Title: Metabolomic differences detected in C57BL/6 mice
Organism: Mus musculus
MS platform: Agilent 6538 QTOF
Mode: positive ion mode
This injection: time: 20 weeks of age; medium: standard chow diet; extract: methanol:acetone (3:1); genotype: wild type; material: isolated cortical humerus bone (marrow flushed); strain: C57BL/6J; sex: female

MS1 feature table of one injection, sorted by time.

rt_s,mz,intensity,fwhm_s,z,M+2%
487,160.982,4.3e3,128,-,-
487,161.977,2.3e3,76,-,-
487,228.891,1.4e3,16,-,-
488,141.957,5.2e3,10,-,-
488,205.905,4.0e3,131,-,-
488,278.834,1.3e3,14,-,-
490,114.955,6.5e3,15,-,-
490,166.133,2.5e3,10,-,-
490,116.951,2.2e3,14,-,-
490,158.946,1.6e3,14,-,-
490,292.875,1.5e3,27,-,-
491,111.943,5.9e3,49,-,-
491,109.073,1.7e3,48,-,-
491,200.852,1.4e3,15,-,-
491,129.933,1.3e3,30,-,-
492,206.880,1.4e3,16,-,-
494,513.271,7.5e3,7,3,-
494,141.953,6.2e3,93,-,-
494,139.100,3.0e3,19,-,-
494,758.416,2.5e3,7,-,-
495,511.625,2.3e3,10,-,-
495,116.106,2.1e3,41,-,-
496,254.866,1.3e3,19,-,-
498,190.846,1.2e3,52,-,-
499,141.957,6.4e3,27,-,-
499,108.957,5.0e3,132,-,-
499,172.861,2.0e3,63,-,-
499,154.899,1.3e3,48,-,-
499,193.159,1.2e3,29,-,-
500,201.883,2.4e3,83,-,-
500,437.183,1.8e3,12,-,-
500,285.276,1.7e3,38,-,-
500,283.868,1.2e3,8,-,-
502,161.106,1.9e3,10,-,-
502,198.121,1.3e3,11,-,-
503,248.893,2.9e3,74,-,-
503,116.947,2.5e3,16,-,-
503,182.958,1.4e3,53,-,-
503,106.062,1.3e3,25,-,-
504,215.119,2.5e3,178,-,-
504,114.088,1.6e3,29,-,-
504,116.102,1.5e3,15,-,-
506,526.298,2.8e3,8,3,-
506,186.898,1.7e3,14,-,-
506,222.854,1.6e3,23,-,-
506,533.278,1.6e3,11,-,-
506,151.126,1.2e3,19,-,-
507,175.915,4.2e3,177,-,-
507,237.869,1.2e3,38,-,-
509,197.886,1.8e3,14,-,-
511,115.975,6.0e3,11,-,-
511,236.851,3.2e3,56,-,-
511,178.884,2.8e3,26,-,-
511,429.235,1.2e3,19,-,-
513,107.947,5.9e3,125,-,-
513,301.134,1.3e3,95,-,-
514,282.856,1.8e3,10,-,-
515,542.627,8.1e3,7,3,-
515,540.975,3.9e3,5,3,-
515,177.955,1.8e3,97,-,-
515,161.981,1.6e3,5,-,-
515,206.885,1.6e3,7,-,-
515,437.183,1.5e3,7,-,-
517,120.968,5.5e3,37,-,-
517,245.095,1.6e3,19,-,-
518,114.955,6.5e3,78,-,-
518,198.125,2.7e3,18,-,-
519,115.956,6.5e3,16,-,-
519,226.158,1.9e3,16,-,-
519,129.933,1.3e3,27,-,-
519,210.850,1.2e3,50,-,-
521,116.951,2.0e3,15,-,-
521,104.954,1.6e3,15,-,-
522,152.901,4.2e3,146,-,-
522,158.959,2.1e3,16,-,-
522,262.918,2.1e3,129,-,-
524,334.841,1.3e3,14,-,-
524,150.933,1.3e3,33,-,-
525,557.299,8.0e3,7,3,-
525,120.964,5.0e3,12,-,-
525,217.103,4.6e3,90,-,-
525,156.135,1.3e3,5,-,-
526,555.650,2.7e3,8,3,-
528,285.271,1.4e3,22,-,-
529,197.891,1.7e3,86,-,-
529,132.899,1.6e3,114,-,-
529,289.155,1.6e3,25,-,-
529,437.190,1.4e3,14,-,-
529,120.078,1.3e3,30,-,-
530,243.888,1.3e3,11,-,-
532,112.954,7.7e3,210,-,-
532,130.155,2.2e3,50,-,-
532,1559.909,1.5e3,91,-,-
532,133.072,1.2e3,25,-,-
533,123.962,6.7e3,12,-,-
533,193.928,3.9e3,104,-,-
533,216.918,1.4e3,10,-,-
534,570.322,1.9e3,7,-,-
534,154.899,1.2e3,20,-,-
536,571.976,6.3e3,8,3,-
537,245.133,1.2e3,10,-,-
539,250.878,1.3e3,16,-,-
539,324.886,1.2e3,14,-,-
540,158.946,1.8e3,15,-,-
540,282.856,1.3e3,7,-,-
543,144.923,1.6e3,10,-,-
544,172.856,1.7e3,26,-,-
544,139.984,1.5e3,64,-,-
545,586.649,5.1e3,5,3,-
545,110.941,3.8e3,207,-,-
545,584.999,2.1e3,5,3,-
547,213.886,1.8e3,94,-,-
547,104.951,1.8e3,30,-,-
547,194.932,1.8e3,14,-,-
548,323.221,1.4e3,133,-,-
548,191.856,1.3e3,31,-,-
549,193.159,1.5e3,14,-,-
549,237.869,1.3e3,68,-,-
551,226.152,2.1e3,89,-,-
552,134.891,5.1e3,176,-,-
552,222.854,1.4e3,33,-,-
554,254.866,1.8e3,19,-,-
554,149.935,1.7e3,12,-,-
555,104.104,6.4e3,14,-,-
555,601.329,3.8e3,10,3,-
555,258.107,2.7e3,11,-,-
555,599.676,2.0e3,8,3,-
555,245.095,1.9e3,11,-,-
555,437.183,1.2e3,15,-,-
556,305.154,2.2e3,144,-,-
556,280.090,1.9e3,11,-,-
556,161.106,1.4e3,26,-,-
558,161.981,1.4e3,11,-,-
558,353.263,1.4e3,19,-,-
559,120.964,5.0e3,12,-,-
559,117.957,1.5e3,50,-,-
560,123.962,5.1e3,27,-,-
560,132.063,1.7e3,34,-,-
562,198.121,1.7e3,8,-,-
562,140.919,1.7e3,12,-,-
563,107.965,5.1e3,7,-,-
563,149.935,1.5e3,29,-,-
564,115.975,5.1e3,22,-,-
564,120.968,5.0e3,18,-,-
564,616.001,3.3e3,7,3,-
566,161.977,1.9e3,49,-,-
566,194.932,1.2e3,27,-,-
566,437.190,1.2e3,11,-,-
567,241.877,1.9e3,116,-,-
570,151.126,1.5e3,14,-,-
570,172.861,1.5e3,20,-,-
570,234.902,1.3e3,65,-,-
570,116.102,1.3e3,14,-,-
573,200.852,1.9e3,67,-,-
574,126.961,5.2e3,48,-,-
574,120.964,5.2e3,19,-,-
574,193.923,3.6e3,25,-,-
574,630.675,2.7e3,7,3,-
574,197.886,1.8e3,14,-,-
574,479.005,1.6e3,5,-,-
574,629.025,1.6e3,7,-,-
574,334.841,1.5e3,10,-,-
577,168.887,1.2e3,19,-,-
578,154.899,1.3e3,29,-,-
579,108.961,4.1e3,10,-,-
579,128.960,2.4e3,34,-,-
579,285.271,1.7e3,11,-,-
579,243.888,1.3e3,25,-,-
579,104.954,1.3e3,18,-,-
581,217.103,5.2e3,22,-,-
581,254.866,1.3e3,34,-,-
582,204.889,3.0e3,12,-,-
582,139.104,2.5e3,83,-,-
582,116.970,1.7e3,8,-,-
582,489.759,1.5e3,10,-,-
582,490.013,1.5e3,8,-,-
584,172.856,1.4e3,7,-,-
585,157.891,1.3e3,16,-,-
586,148.110,2.6e3,56,-,-
586,182.958,1.5e3,29,-,-
588,107.947,5.2e3,29,-,-
589,132.063,1.4e3,59,-,-
590,111.940,4.7e3,26,-,-
590,140.915,2.3e3,40,-,-
590,161.106,1.6e3,7,-,-
593,120.968,5.8e3,19,-,-
593,660.032,1.5e3,7,3,-
593,501.014,1.4e3,7,-,-
593,324.886,1.3e3,25,-,-
594,193.928,3.8e3,30,-,-
597,126.089,1.4e3,12,-,-
597,116.106,1.4e3,7,-,-
598,285.271,1.5e3,15,-,-
600,141.953,3.8e3,25,-,-
601,193.923,2.5e3,8,-,-
601,289.119,1.3e3,48,-,-
603,245.095,1.4e3,42,-,-
604,161.106,1.4e3,11,-,-
604,512.027,1.3e3,7,-,-
604,283.874,1.2e3,12,-,-
604,106.062,1.2e3,76,-,-
605,111.940,3.9e3,10,-,-
605,353.263,1.3e3,18,-,-
608,161.101,1.6e3,27,-,-
608,104.954,1.3e3,8,-,-
609,112.109,1.7e3,8,-,-
609,243.888,1.4e3,14,-,-
609,109.073,1.2e3,12,-,-
611,522.777,1.6e3,7,-,-
612,123.962,4.3e3,18,-,-
612,141.957,3.2e3,8,-,-
612,226.158,1.2e3,18,-,-
613,213.886,2.2e3,76,-,-
613,173.076,1.2e3,25,-,-
615,177.955,1.3e3,46,-,-
615,245.133,1.2e3,16,-,-
616,128.960,2.3e3,22,-,-
616,116.102,1.5e3,19,-,-
616,272.873,1.3e3,42,-,-
618,204.889,2.6e3,15,-,-
618,234.902,1.3e3,33,-,-
619,217.097,4.9e3,11,-,-
620,215.119,1.7e3,30,-,-
620,297.164,1.4e3,16,-,-
620,237.869,1.2e3,38,-,-
622,149.935,1.4e3,26,-,-
623,162.123,2.1e3,63,-,-
623,166.133,1.9e3,12,-,-
623,161.977,1.6e3,48,-,-
623,226.152,1.5e3,16,-,-
624,193.928,2.9e3,52,-,-
624,139.104,1.5e3,16,-,-
626,121.964,1.7e3,8,-,-
628,285.276,1.8e3,25,-,-
628,213.881,1.7e3,19,-,-
630,166.128,2.2e3,37,-,-
630,107.070,1.6e3,12,-,-
631,108.957,4.2e3,54,-,-
633,120.968,4.7e3,41,-,-
633,243.936,1.3e3,23,-,-
635,161.106,1.5e3,22,-,-
637,193.923,2.5e3,11,-,-
637,555.798,1.5e3,11,-,-
638,126.089,1.3e3,38,-,-
639,141.953,3.6e3,41,-,-
639,177.950,1.4e3,11,-,-
641,172.861,2.3e3,25,-,-
642,285.271,2.1e3,18,-,-
643,116.102,1.6e3,19,-,-
643,241.877,1.5e3,91,-,-
643,158.959,1.5e3,25,-,-
643,291.187,1.4e3,4,-,-
643,194.879,1.2e3,14,-,-
645,226.152,1.4e3,12,-,-
645,246.857,1.2e3,27,-,-
648,111.943,3.6e3,59,-,-
648,115.960,3.4e3,8,-,-
648,166.133,2.0e3,19,-,-
649,217.097,4.1e3,14,-,-
652,217.103,4.4e3,114,-,-
652,178.884,1.3e3,41,-,-
653,301.134,1.6e3,79,-,-
654,200.852,1.6e3,65,-,-
654,289.119,1.6e3,20,-,-
654,132.899,1.4e3,31,-,-
654,197.910,1.3e3,8,-,-
654,245.095,1.3e3,18,-,-
654,161.101,1.2e3,20,-,-
656,243.888,1.3e3,8,-,-
657,126.961,3.4e3,35,-,-
658,120.968,3.5e3,12,-,-
658,305.154,1.9e3,68,-,-
660,156.887,7.2e3,372,-,-
660,141.957,3.2e3,19,-,-
661,215.124,1.2e3,12,-,-
667,111.943,2.5e3,10,-,-
667,193.923,2.1e3,20,-,-
671,102.127,2.7e3,50,-,-
672,285.276,2.2e3,49,-,-
673,324.886,1.2e3,108,-,-
675,126.965,3.4e3,10,-,-
675,161.981,1.4e3,10,-,-
676,243.888,1.4e3,16,-,-
679,305.154,1.6e3,16,-,-
680,172.861,1.3e3,12,-,-
680,299.892,1.2e3,8,-,-
682,114.914,2.3e3,8,-,-
683,193.923,2.6e3,15,-,-
683,128.960,1.5e3,27,-,-
684,128.948,1.2e3,14,-,-
686,174.148,2.4e3,8,-,-
686,237.869,1.4e3,7,-,-
687,121.086,1.7e3,45,-,-
688,259.108,1.2e3,16,-,-
690,108.957,3.6e3,15,-,-
690,111.940,2.7e3,16,-,-
690,158.959,1.8e3,19,-,-
690,166.133,1.8e3,34,-,-
690,133.072,1.4e3,18,-,-
690,381.291,1.3e3,41,-,-
691,193.928,2.2e3,14,-,-
692,126.961,3.6e3,18,-,-
695,213.886,1.7e3,26,-,-
698,134.891,2.9e3,69,-,-
698,139.104,2.1e3,18,-,-
699,117.957,1.2e3,11,-,-
702,110.067,1.7e3,31,-,-
702,519.879,1.2e3,5,-,-
702,172.089,1.2e3,18,-,-
703,305.154,1.8e3,41,-,-
705,139.100,1.4e3,10,-,-
706,172.856,1.3e3,7,-,-
706,173.076,1.2e3,22,-,-
707,245.095,1.7e3,46,-,-
709,237.869,1.3e3,15,-,-
710,123.962,3.7e3,10,-,-
710,105.068,1.2e3,42,-,-
712,161.977,1.8e3,34,-,-
713,120.964,3.1e3,34,-,-
713,297.164,1.3e3,19,-,-
714,111.940,2.2e3,14,-,-
714,130.998,1.8e3,65,-,-
714,128.948,1.4e3,16,-,-
716,184.883,4.0e3,211,-,-
716,108.957,3.5e3,27,-,-
716,213.881,1.5e3,15,-,-
716,161.106,1.3e3,20,-,-
717,204.884,1.9e3,41,-,-
717,256.902,1.8e3,27,-,-
717,116.928,1.3e3,15,-,-
718,243.888,1.7e3,20,-,-
721,285.271,2.4e3,12,-,-
721,193.923,2.3e3,44,-,-
722,115.956,2.8e3,10,-,-
722,104.954,1.3e3,16,-,-
722,177.955,1.2e3,8,-,-
724,111.943,2.0e3,15,-,-
727,175.118,1.3e3,11,-,-
728,215.119,2.1e3,37,-,-
729,111.940,2.0e3,25,-,-
731,301.134,1.5e3,12,-,-
731,140.915,1.2e3,12,-,-
732,126.961,3.2e3,35,-,-
732,166.128,2.0e3,50,-,-
733,243.936,1.3e3,22,-,-
735,197.910,1.4e3,44,-,-
736,143.995,2.4e3,19,-,-
736,146.077,1.6e3,49,-,-
739,102.053,1.8e3,18,-,-
739,437.183,1.7e3,19,-,-
739,110.067,1.2e3,49,-,-
740,132.063,1.5e3,26,-,-
743,288.918,1.4e3,48,-,-
744,133.928,1.4e3,10,-,-
746,143.995,2.7e3,20,-,-
746,226.948,2.2e3,233,-,-
747,285.276,2.5e3,91,-,-
747,193.923,2.0e3,23,-,-
747,128.960,1.3e3,26,-,-
748,120.964,2.6e3,8,-,-
748,126.124,1.9e3,11,-,-
748,243.888,1.2e3,18,-,-
751,301.140,1.6e3,7,-,-
751,140.919,1.4e3,20,-,-
751,250.174,1.2e3,67,-,-
752,139.104,1.6e3,29,-,-
755,108.957,3.9e3,63,-,-
755,193.159,1.2e3,53,-,-
756,222.895,1.3e3,22,-,-
756,161.977,1.2e3,35,-,-
758,123.962,2.8e3,15,-,-
759,246.857,1.7e3,15,-,-
759,226.152,1.3e3,11,-,-
761,141.953,2.1e3,86,-,-
761,244.915,1.4e3,29,-,-
763,217.097,4.2e3,10,-,-
763,220.875,1.5e3,20,-,-
763,102.053,1.4e3,14,-,-
763,215.119,1.3e3,8,-,-
766,120.968,3.5e3,63,-,-
766,150.123,2.7e3,158,-,-
767,141.957,1.9e3,22,-,-
767,305.154,1.6e3,30,-,-
773,353.263,2.3e3,87,-,-
774,164.925,3.4e3,281,-,-
774,108.080,2.4e3,15,-,-
776,193.923,1.5e3,10,-,-
778,121.086,1.5e3,44,-,-
781,107.965,6.0e3,477,-,-
781,158.959,1.3e3,27,-,-
782,607.734,1.2e3,5,-,-
785,157.886,1.2e3,19,-,-
786,126.965,2.8e3,20,-,-
786,215.119,1.7e3,35,-,-
788,134.887,1.5e3,12,-,-
788,109.099,1.2e3,30,-,-
789,213.886,1.5e3,38,-,-
791,193.923,1.9e3,11,-,-
792,111.940,2.2e3,22,-,-
792,617.141,1.3e3,7,-,-
